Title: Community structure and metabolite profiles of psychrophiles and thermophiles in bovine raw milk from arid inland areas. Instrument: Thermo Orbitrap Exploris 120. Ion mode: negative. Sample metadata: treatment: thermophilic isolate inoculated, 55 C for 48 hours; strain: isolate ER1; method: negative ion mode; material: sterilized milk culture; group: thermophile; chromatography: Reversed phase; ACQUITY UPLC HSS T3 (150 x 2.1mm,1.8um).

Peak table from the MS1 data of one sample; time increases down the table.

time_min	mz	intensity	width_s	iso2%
0.72	421.0658	1.2e5	2	-
0.72	260.8395	1.2e5	1	-
0.72	260.8334	1.1e5	1	-
0.72	197.9581	1.1e5	2	-
0.72	259.0132	1.0e5	2	-
0.72	212.1041	1.0e5	1	-
0.72	235.8003	9.7e4	1	-
0.72	128.0354	9.7e4	10	-
0.72	310.8550	9.2e4	1	-
0.72	356.9156	9.1e4	1	-
0.72	354.9120	8.8e4	1	-
0.72	311.9121	8.8e4	2	-
0.72	238.8023	8.6e4	1	-
0.72	251.9453	8.4e4	1	-
0.72	443.1408	7.8e4	1	-
0.72	258.9211	7.5e4	2	-
0.72	333.9028	7.1e4	1	-
0.72	334.9012	6.8e4	1	-
0.72	335.9022	6.7e4	3	-
0.72	253.9419	6.4e4	1	-
0.72	216.9650	6.4e4	2	-
0.72	238.7959	6.1e4	1	-
0.72	308.0991	5.9e4	1	-
0.72	294.9633	5.8e4	1	-
0.72	332.9016	5.8e4	1	-
0.72	352.9112	5.7e4	1	-
0.72	350.9116	5.5e4	1	-
0.72	199.9539	5.5e4	3	-
0.72	351.9129	5.5e4	1	-
0.72	314.8583	5.3e4	1	-
0.72	275.9354	5.3e4	2	-
0.72	177.0406	5.3e4	2	-
0.72	132.0304	5.3e4	1	-
0.72	348.9140	5.1e4	1	-
0.72	236.9283	5.1e4	2	-
0.72	236.8051	5.1e4	1	-
0.72	200.9512	5.0e4	2	-
0.72	300.9992	4.7e4	2	-
0.72	170.8289	4.6e4	1	-
0.72	212.8834	4.6e4	2	-
